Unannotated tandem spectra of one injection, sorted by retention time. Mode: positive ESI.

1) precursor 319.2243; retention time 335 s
MZ        height
319.2222  100
317.2844  4
317.2484  8
317.2213  4
317.1950  4
317.0516  5
301.2217  8
285.2209  4
282.2738  4
282.2512  6
274.1826  5
271.1655  10
264.2427  6
263.2298  5
257.1879  6
211.0066  4
200.1644  4
185.1317  7
161.0966  5
149.0589  5
137.0942  7
111.0389  6

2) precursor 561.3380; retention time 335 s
MZ        height
561.3359  100
559.3267  47
545.3809  15
543.3323  12
445.3091  10
445.2539  11
409.2177  11
359.2157  21
357.2259  13
345.2015  14
335.2408  11
317.2084  12
291.1578  14
280.1361  10
279.1931  11
259.1391  11
227.1334  13
215.0722  11
209.1138  20
193.1232  10
189.1205  10
175.0770  10

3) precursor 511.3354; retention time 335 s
MZ        height
511.3357  100
509.3308  4
509.2739  4
491.3409  3
476.3598  4
455.3482  3
339.1515  4
324.2265  4
305.1370  4
297.0934  5
293.2072  5
266.1401  3
248.1674  4
232.0379  4
219.1392  4
193.1203  5
177.0956  5
172.1215  3
161.0992  5
137.0559  4
109.0208  4
99.0436   4

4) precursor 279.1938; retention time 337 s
MZ        height
279.1904  100
277.2183  16
273.1379  9
255.0648  10
245.2191  11
238.1242  16
235.1922  9
233.1296  16
221.2366  10
219.0527  11
209.1197  13
185.1278  9
153.1335  14
151.1429  10
137.1271  10
137.0904  9
135.1172  11
133.0998  10
120.0910  11
97.0644   9
95.0838   19
83.0815   13

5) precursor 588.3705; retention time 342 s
MZ        height
586.3262  87
585.3826  62
585.3467  93
571.3972  73
385.1558  72
369.1812  65
367.2652  80
367.2365  66
347.2185  69
305.2447  66
255.1186  62
245.1407  100
225.1303  67
221.1472  69
217.1197  83
201.1197  82
171.1084  87
156.1007  72
147.1169  61
125.0951  82
115.0773  70
97.0976   100

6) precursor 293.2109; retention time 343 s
MZ        height
293.2078  100
291.2420  14
291.1981  34
276.1998  11
263.2356  4
261.1414  4
257.2133  4
245.1740  5
237.2227  5
233.1857  4
231.2186  6
212.1457  5
189.1073  4
183.1720  4
179.1723  4
176.1471  4
176.0833  4
175.1428  6
160.1252  6
141.1010  5
135.1089  8
107.0862  5

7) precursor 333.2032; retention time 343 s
MZ        height
333.2010  100
331.2727  11
331.2068  11
313.2524  9
311.1798  9
303.1038  9
291.1873  18
281.0388  12
275.2072  13
257.1028  11
254.2205  36
253.2136  91
228.1207  13
191.1036  10
189.1661  12
169.0831  8
153.1248  15
150.0620  15
133.0129  10
125.0974  11
111.0735  11
89.0583   12

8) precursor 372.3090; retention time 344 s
MZ        height
372.3145  72
370.3049  14
356.2536  32
355.3061  12
355.2442  84
352.2567  15
337.2373  32
309.1992  13
293.2003  12
290.1926  11
268.2631  29
253.2084  21
227.1986  100
209.1864  28
191.1853  34
157.1248  14
147.0619  25
129.0527  52
123.1140  13
123.0856  15
111.0434  34
101.0581  56

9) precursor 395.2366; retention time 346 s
MZ        height
395.2397  100
393.2207  15
377.2634  15
376.2680  10
373.2045  9
361.2758  9
301.1152  10
289.1384  12
273.1643  14
268.0994  11
249.1849  10
219.0999  14
210.1535  10
189.1598  10
181.1205  10
175.1059  10
163.1176  13
150.0325  16
143.1106  12
141.1213  10
99.0422   14
97.0642   14

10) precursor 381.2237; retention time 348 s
MZ        height
381.2234  100
379.2422  30
364.2994  11
361.2554  10
303.2278  10
301.2084  13
299.2023  14
293.2166  12
254.0870  9
239.1653  13
236.1986  11
225.1403  10
209.1550  11
203.1759  15
191.1363  10
177.1266  15
168.0870  10
151.1118  13
127.1444  14
125.0611  15
111.0762  13
101.0600  10

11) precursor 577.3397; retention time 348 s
MZ        height
575.3503  60
575.3151  83
575.2726  38
560.3397  27
446.3541  27
424.2299  24
377.2570  35
367.2052  34
282.1453  23
281.1394  29
275.1242  100
257.1088  26
245.1320  26
241.0978  24
237.1173  26
233.1340  30
221.1349  23
205.1160  23
165.0866  24
147.0832  23
133.1023  23
125.0819  25

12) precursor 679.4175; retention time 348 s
MZ        height
679.4171  100
677.4250  8
677.3709  14
661.4282  2
659.4202  3
640.3403  2
492.3156  6
491.3188  18
477.2945  4
337.1256  4
335.2355  2
307.1480  2
273.0703  2
271.1597  3
266.1418  3
239.1202  3
227.1311  3
209.1048  3
205.0856  2
192.1467  2
187.1173  2
161.1024  2

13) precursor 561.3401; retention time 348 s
MZ        height
561.3423  100
559.3215  39
558.3061  13
463.2981  12
405.2533  17
403.2531  16
389.2184  14
387.2348  15
340.2025  15
335.2247  12
303.1627  22
290.1893  12
275.1252  15
245.1359  17
213.1246  15
207.1009  14
203.1060  17
191.1014  15
191.0709  14
161.0645  13
160.1206  14
109.1017  12

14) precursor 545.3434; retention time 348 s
MZ        height
545.3389  100
543.3445  34
543.2925  26
526.2753  12
447.2794  14
445.2608  12
429.2516  12
403.2313  17
385.2303  14
301.0881  12
277.1766  12
238.1099  12
206.1232  12
203.0296  14
199.1345  13
197.1265  12
195.0957  16
193.1266  14
174.0964  11
125.0970  16
125.0603  16
101.0597  12

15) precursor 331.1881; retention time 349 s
MZ        height
331.1855  100
329.3547  9
329.2471  15
329.1992  12
326.1940  13
315.1991  10
313.3455  14
313.2628  17
308.2155  20
296.2933  12
279.2282  11
266.0949  9
256.2265  5
248.1742  21
243.2166  11
243.0409  5
237.2271  15
237.1568  4
161.0082  14
152.1164  19
136.1118  9

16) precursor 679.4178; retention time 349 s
MZ        height
679.4196  100
677.3795  11
676.4111  8
675.4230  5
517.3485  6
492.3301  7
492.3083  9
491.3112  11
456.3540  6
455.3590  6
453.2467  8
392.2440  5
375.2038  5
369.2212  9
368.2483  5
267.1663  5
225.1511  6
183.1110  6
175.1161  9
127.0784  6
105.0679  5
93.0670   6

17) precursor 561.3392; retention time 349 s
MZ        height
561.3382  100
559.3292  59
541.3656  15
447.2701  21
437.2474  15
425.2411  14
402.2469  13
382.2274  13
359.2201  17
352.2546  15
345.2695  13
337.2095  13
285.2123  13
285.1522  15
275.1845  13
269.0707  17
226.1279  14
191.1020  21
189.1270  16
171.1453  16
125.0943  13
105.0689  30

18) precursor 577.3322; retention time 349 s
MZ        height
577.3317  100
575.3968  13
575.3483  37
575.2974  35
574.3911  16
574.3536  23
557.2980  18
435.2445  15
403.2566  14
387.2520  16
361.1928  15
345.1903  13
321.2061  13
307.2285  17
275.1212  56
270.9904  15
243.1303  19
241.1262  13
211.1481  15
163.0758  15
158.0744  14
139.0719  19

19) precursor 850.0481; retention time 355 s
MZ        height
850.0416  26
848.4728  9
847.5267  7
808.9958  19
807.9964  100
755.4688  6
696.0082  9
675.9772  22
635.9704  7
552.0223  5
543.9651  18
451.9409  5
443.2172  9
392.3003  5
339.9475  6
335.2166  6
299.9266  7
245.1458  5
184.0771  5
176.1215  7
167.1121  5
94.0664   5

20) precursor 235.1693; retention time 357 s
MZ        height
235.1720  100
216.1760  15
216.1393  17
191.1445  16
191.0773  11
138.1460  23
133.1030  11
107.0858  23

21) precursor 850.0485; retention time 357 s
MZ        height
850.0505  35
847.5289  4
810.0099  5
809.0081  20
808.0056  100
675.9877  17
563.9768  5
543.9553  6
523.9622  4
454.1661  5
453.1547  4
449.2544  4
437.1909  5
373.2010  10
342.2709  8
341.2676  8
339.9342  4
299.9262  6
279.2312  6
233.1565  4
183.0959  4
157.0895  4

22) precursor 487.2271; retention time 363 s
MZ        height
487.2321  100
485.3207  5
440.3046  4
435.3357  3
407.3349  5
383.2813  3
329.2684  4
314.2810  4
302.2803  3
271.1241  4
243.1626  4
210.1313  4
193.1160  3
187.1437  3
182.1248  3
175.1483  3
173.1294  5
167.1449  3
162.1087  4
143.1108  3
103.0387  3
99.0768   3

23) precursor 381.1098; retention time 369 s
MZ        height
381.1141  100
379.3132  9
379.2408  23
363.3056  8
340.1612  6
321.1836  18
319.2502  8
311.0800  14
305.2534  11
301.9623  8
290.1803  11
289.2630  9
279.2244  7
275.0523  8
272.0016  11
268.1058  12
264.1658  16
263.1354  9
222.1643  16
219.0641  12
217.1892  8
191.1340  13

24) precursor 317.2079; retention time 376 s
MZ        height
317.2062  100
315.2915  5
315.1342  3
299.2566  4
281.1757  3
263.2302  4
245.2278  2
229.1497  2
221.0542  4
208.1758  3
200.1668  3
193.0539  1
192.7884  1
189.1609  3
187.0778  4
165.1100  3
150.0636  4
149.0637  13
98.1007   4
97.0624   3
95.0828   1

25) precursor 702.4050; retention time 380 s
MZ        height
700.4250  3
686.3998  3
683.4364  2
621.4162  2
621.3839  4
607.4293  8
606.4254  28
605.4217  100
445.2930  2
423.1976  8
269.1761  2
265.2138  2
233.0680  4
231.1004  2
125.0963  2

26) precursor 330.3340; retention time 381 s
MZ        height
330.3311  100
328.3326  6
328.2429  5
312.3228  37
295.3187  4
295.2172  5
294.3478  1
294.3153  3
293.2397  4
291.2140  4
290.8896  4
285.1278  4
283.3164  4
282.3078  3
269.2283  4
212.2375  17
161.0940  2
137.0501  6
134.1001  1
119.0834  28
95.0846   7
81.0674   6

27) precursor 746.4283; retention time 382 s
MZ        height
744.4196  16
743.4513  23
664.4739  12
650.4540  42
649.4550  100
631.4502  13
499.3074  13
477.1779  16
452.2696  13
445.2569  12
419.3638  13
404.2855  14
403.2351  14
358.2818  13
357.2287  13
286.2443  11
217.1336  17
213.1516  12
197.1274  13
191.1005  14
139.1183  14
139.0949  11

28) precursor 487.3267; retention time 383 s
MZ        height
487.3329  100
485.3533  17
485.3251  25
485.2838  16
469.3487  11
469.3069  8
404.2442  7
401.2801  8
397.1839  7
371.1904  6
320.2356  10
299.1593  8
287.1658  9
277.1223  7
235.1355  10
217.1354  9
203.1779  10
198.1179  7
194.0768  6
191.1907  7
161.0632  8
99.0495   7

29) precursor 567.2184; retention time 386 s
MZ        height
567.2238  100
565.3313  15
564.3608  15
552.3816  14
498.2214  16
447.2967  15
347.1125  34
345.2722  20
333.1902  14
309.3295  15
293.2310  14
285.1000  15
267.1607  25
252.1942  17
237.0762  18
209.1325  14
203.1249  19
184.0698  14
182.1114  17
177.1116  16
160.0747  16
97.0991   15

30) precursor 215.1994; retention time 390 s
MZ        height
197.1867  50
181.1609  51
181.0830  53
179.1798  56
173.1593  69
139.0977  58
123.1157  42
123.1089  28
122.1120  33
109.1084  41
101.0589  84
97.0713   59
95.0882   100
81.0751   41

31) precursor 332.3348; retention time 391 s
MZ        height
332.3345  100
312.3356  1
299.2507  1
257.2047  1
241.2744  3
240.2708  13
176.1578  1
169.0964  1
161.1348  1
149.0618  1
92.0605   1
91.0551   6

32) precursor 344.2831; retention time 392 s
MZ        height
344.2844  56
342.2656  23
342.1858  25
332.1552  16
324.3228  19
322.6826  19
321.2031  18
309.2697  16
295.2210  18
279.2303  17
277.2481  19
276.2072  18
225.1647  17
209.1633  19
193.1194  16
164.0802  19
163.0925  44
147.1105  18
117.0577  67
109.1001  16
106.0556  100
95.0843   20

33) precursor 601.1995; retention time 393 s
MZ        height
601.2005  100
599.3831  3
599.3480  2
584.3565  2
583.4340  2
479.1620  5
382.0892  2
382.0590  2
381.0909  22
366.2095  2
319.2249  5
309.2475  2
265.1826  3
262.1858  2
234.0749  2
233.0767  15
185.1522  2
177.1165  3
147.1210  2
135.1109  2
117.0332  2
89.0528   2

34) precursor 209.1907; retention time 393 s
MZ        height
209.1916  100
191.1857  36
165.1299  8
125.0955  10
121.1048  9
111.1214  11
105.0350  10
97.0672   8
96.0892   9
91.0535   9
85.1013   6

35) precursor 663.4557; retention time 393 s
MZ        height
661.4520  33
661.3956  22
660.5453  10
626.4200  10
489.3359  13
469.3492  12
451.3435  9
366.1433  10
365.2533  11
365.1571  9
364.2605  23
363.2542  49
361.2633  17
337.1832  9
337.1131  10
326.2537  46
325.2842  14
325.2430  100
323.2645  11
239.1356  9
184.0700  18
123.0837  9

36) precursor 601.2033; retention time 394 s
MZ        height
601.2092  100
599.4009  5
599.3520  4
599.3175  3
598.4777  2
479.1829  4
415.2530  2
382.0807  4
381.0945  10
319.2214  4
315.2832  2
307.2400  3
303.2506  4
285.2391  5
283.2682  4
233.0803  6
218.1257  2
211.1920  2
199.1748  2
177.1078  2
95.0937   2
89.0642   3

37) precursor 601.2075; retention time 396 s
MZ        height
601.2029  100
599.4064  5
599.3597  5
599.3213  2
598.4516  3
598.3957  3
553.2983  2
480.1701  3
479.1546  4
443.3148  3
382.0901  9
381.3101  3
381.0906  11
361.2005  2
319.2196  2
317.2275  2
301.1410  3
233.0793  22
177.1192  3
133.0861  3
131.0648  2
89.0676   2

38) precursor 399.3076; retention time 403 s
MZ        height
399.3086  100
397.3297  1
397.2467  1
355.2294  1
311.2891  2
310.3529  2
310.2821  11
309.3483  5
309.2837  27
304.3074  1
303.2961  3
296.2939  2
271.2252  2
239.1292  1
237.2113  1
197.0884  1
175.0986  2
137.0839  1
129.0945  1
113.0586  2
111.1185  2
87.0455   2

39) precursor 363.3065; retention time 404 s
MZ        height
363.3039  100
361.2201  7
321.2417  4
320.2805  5
301.1581  3
258.2510  4
257.2371  9
220.1352  3
207.1743  3
196.1370  3
195.1182  90
178.1065  3
177.1072  26
169.1951  5
151.1044  3
133.0843  26
131.1002  4
107.0662  3
98.9875   3
97.0635   4
89.0575   30
85.0982   8

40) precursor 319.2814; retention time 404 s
MZ        height
317.2111  13
300.2648  24
299.2465  13
258.2432  8
257.2477  11
256.2494  8
222.0854  11
213.2250  9
207.2069  20
179.1140  9
175.1305  9
152.0977  34
151.1441  13
151.0930  100
137.1301  8
133.0861  64
124.1220  9
112.1170  9
97.1006   9
90.0570   9
89.0569   42
85.1049   13

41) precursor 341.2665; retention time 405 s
MZ        height
339.2729  59
339.2402  69
339.1328  46
327.1821  47
321.2671  100
296.1733  48
280.2574  62
279.2282  44
267.1546  54
263.2086  65
251.2396  53
245.2206  63
241.1887  48
241.0482  55
225.1691  67
223.1269  57
195.0922  52
189.1544  47
179.0974  68
163.0717  81
105.0670  58
95.0825   49

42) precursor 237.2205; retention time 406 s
MZ        height
220.1993  49
219.2036  48
215.1888  66
181.1595  57
164.1143  18
163.1532  47
163.0781  49
139.1049  16
135.1142  45
121.0991  45
109.0993  100
105.0715  57
97.0976   57
97.0607   45

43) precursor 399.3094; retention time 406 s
MZ        height
397.2900  12
397.1629  14
383.3250  22
357.1642  11
320.3377  15
310.2845  36
309.2849  100
297.2994  13
296.3247  9
289.1550  9
283.1585  10
272.2303  9
271.2298  10
262.0566  14
246.1478  9
239.1176  17
226.1532  9
217.2137  9
133.1012  9
111.0445  9
101.0669  11
100.0785  15

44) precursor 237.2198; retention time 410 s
MZ        height
237.2210  100
219.2265  10
219.2027  10
215.0939  2
182.1706  3
180.9713  3
163.1367  2
137.1163  4
136.1203  4
135.1162  6
125.0942  2
123.1028  4
111.0735  6
109.0974  5
97.0967   2
97.0702   4
95.0859   2
84.0788   6
81.0713   6

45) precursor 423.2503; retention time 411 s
MZ        height
423.2567  70
421.1953  8
367.1884  29
367.1497  12
365.2404  8
365.1971  35
349.1792  17
327.1435  13
313.1493  10
311.1297  19
294.1187  11
293.0933  19
239.1547  11
237.0526  24
215.0360  8
198.9993  31
181.9801  8
180.9911  100
177.1187  7
162.9658  12
152.9960  7
133.0812  7

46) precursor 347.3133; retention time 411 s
MZ        height
345.2213  16
287.1431  12
285.2941  14
281.2875  13
263.1529  10
256.2298  10
223.1518  14
189.1100  10
185.1154  13
163.1449  10
163.1043  13
153.0971  10
153.0786  11
152.0874  11
151.0992  100
139.0678  13
134.0896  14
133.0742  14
107.0764  16
95.0897   20
89.0638   49
85.1025   12

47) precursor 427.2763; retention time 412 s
MZ        height
425.2987  2
425.2218  70
366.2006  2
365.2000  6
349.3362  4
348.3287  23
347.3221  100
324.3339  6
285.2854  3
283.2625  2
281.1529  3
227.1193  3
197.2272  2
152.1033  3
151.0986  37
133.0861  9
107.0747  4
97.0975   2
89.0587   4

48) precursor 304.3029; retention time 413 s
MZ        height
286.2153  38
270.2394  71
267.2655  38
265.0210  76
262.1851  69
259.2397  56
258.1331  41
257.1665  35
245.2138  37
232.2373  32
231.1977  43
222.2243  53
211.1484  43
210.1588  60
176.1484  59
153.0863  100
145.1020  47
135.1274  36
116.9818  89

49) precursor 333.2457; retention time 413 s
MZ        height
331.2155  41
331.1448  27
325.1768  52
317.2420  40
317.1546  37
315.3052  65
311.1293  33
303.2313  31
299.2718  66
293.2361  33
293.1503  29
271.2458  37
261.2696  37
235.1488  37
201.1353  53
181.0742  40
151.1153  100
149.0749  62
149.0560  62
133.0684  61
121.0776  57
100.1182  49

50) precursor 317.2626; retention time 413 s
MZ        height
300.2771  7
300.2248  10
299.2381  100
275.1854  9
274.1881  6
263.1862  5
243.2154  10
226.2668  9
226.2460  8
226.2161  7
225.2185  81
213.2454  6
207.2266  7
207.2108  5
201.1677  5
197.1791  6
149.0687  10
123.1284  9
123.1123  10
99.0851   8
97.1010   5
95.0886   29

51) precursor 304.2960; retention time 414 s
MZ        height
302.2874  26
271.1989  96
269.2565  71
257.1969  55
221.7676  15
219.1967  71
217.1188  35
203.1866  92
189.1322  77
187.1534  62
165.1253  100
147.1115  62
139.1264  97
130.0902  63

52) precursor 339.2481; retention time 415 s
MZ        height
339.2439  100
337.2140  3
337.1580  2
337.0986  19
337.0558  2
323.2333  2
321.2377  2
317.1429  2
314.1454  2
297.1600  2
293.2015  4
279.1809  3
279.0975  3
254.8889  2
235.1867  3
234.0823  4
233.2151  1
208.1039  3
201.1102  1
175.1149  4
171.1291  4
131.0778  2

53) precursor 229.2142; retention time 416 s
MZ        height
229.2122  100
210.1707  2
209.1737  3
205.1797  2
191.1625  3
173.1399  2
171.1378  3
167.1675  3
167.1326  4
135.1302  2
131.1022  2
117.0900  2
109.1032  4
103.0680  4
101.0559  2
98.1024   2
97.0981   2
90.0634   2
89.0610   6
85.0993   2
83.0859   3
83.0460   2

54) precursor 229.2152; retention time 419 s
MZ        height
229.2136  100
209.1905  2
205.1753  2
195.1607  1
193.1230  1
185.1516  2
171.1272  1
169.1158  1
153.1262  2
139.1106  3
117.0949  3
109.1000  3
107.0822  2
107.0660  3
104.0750  2
103.0741  3
101.0543  4
99.1135   1
95.0799   1
86.1034   2
85.0990   3
83.0791   1

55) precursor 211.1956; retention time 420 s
MZ        height
194.1842  23
193.2183  19
193.1817  38
169.1717  21
137.1443  19
137.1168  23
127.1359  34
124.1233  18
123.1245  39
123.0999  19
123.0789  18
113.9795  20
111.1214  37
109.1057  61
109.0900  75
97.1280   22
97.0983   25
97.0884   34
95.0770   100
85.1035   46
85.0925   42
81.0683   30

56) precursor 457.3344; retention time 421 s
MZ        height
455.3207  5
248.2252  5
247.2422  8
247.2182  10
247.1649  6
247.1343  8
230.2312  16
230.2016  5
229.2248  45
229.2011  36
229.1618  9
229.1399  9
212.2147  11
211.2147  100
211.1827  37
211.1572  22
203.1463  5
123.1161  7
111.1195  6
109.1049  7
103.0811  5
95.0852   13

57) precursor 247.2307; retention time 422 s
MZ        height
247.2334  38
230.9080  5
229.2172  100
229.1853  40
209.2020  19
204.1890  13
189.1684  16
187.1710  19
186.7749  5
173.1521  28
166.1675  21
159.1399  17
131.1030  15
124.0873  37
103.0791  15
97.0745   16

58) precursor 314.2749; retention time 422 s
MZ        height
299.0449  12
298.2932  17
297.2806  18
273.2196  18
272.7194  13
272.2215  49
254.1985  42
252.2295  11
227.2070  17
212.2140  15
194.1697  15
183.1789  13
172.1369  12
149.0644  39
149.0187  15
133.1087  15
132.1227  33
132.0986  96
123.0808  15
113.1289  11
90.0532   100
85.1033   17

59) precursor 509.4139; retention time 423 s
MZ        height
509.4070  100
507.3896  25
507.3128  40
491.4004  18
327.2188  65
327.1766  31
315.3055  26
315.2603  40
271.2458  33
271.2222  24
266.1896  18
255.2492  29
255.2088  35
227.1682  21
221.1487  27
221.1266  36
219.1389  21
177.1173  80
133.0909  63
117.0763  18
98.0732   20
89.0587   59

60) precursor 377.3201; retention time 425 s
MZ        height
377.3249  93
375.2893  11
317.1417  8
311.2260  13
290.2268  9
272.2129  14
271.2493  21
271.1651  8
239.1414  8
215.1540  11
209.1434  10
207.1442  9
196.1382  10
195.1168  100
177.1113  29
151.0901  10
135.1183  15
134.0902  11
133.0884  23
97.0673   15
96.0911   12
89.0571   28

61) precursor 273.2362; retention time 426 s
MZ        height
255.2334  5
213.8382  3
212.2005  4
211.2073  100
199.1635  6
193.2086  5
193.1904  5
173.0914  5
169.0959  5
155.1154  2
109.0967  12
96.0949   6
95.0852   16

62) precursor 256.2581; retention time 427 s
MZ        height
254.2337  79
253.7770  52
238.2271  90
237.2348  92
219.2163  48
190.0258  36
188.0202  57
179.1748  63
174.0847  39
172.1842  53
172.1396  41
167.1814  43
167.1449  100
145.1435  66
139.1379  64
135.1131  48
125.1351  46
125.1049  51
125.0753  51
99.1112   37
88.0746   94
86.0253   49

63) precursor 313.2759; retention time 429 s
MZ        height
313.2770  100
258.2099  2
257.2439  4
239.2536  4
239.2189  3
227.1566  2
217.1991  3
201.1875  2
193.1853  2
165.1682  2
161.1469  2
149.0634  3
135.1170  2
131.1148  2
129.0892  2
121.1130  2
117.0947  2
113.0593  3
101.0578  2
99.0766   2
95.0894   3
93.0681   4

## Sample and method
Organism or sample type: Homo sapiens
Mass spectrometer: maXis
Preparation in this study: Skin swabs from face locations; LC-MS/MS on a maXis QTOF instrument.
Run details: material: facial skin swab; time: end of washout, week 4; treatment: no cleanser (washout, water only)
Data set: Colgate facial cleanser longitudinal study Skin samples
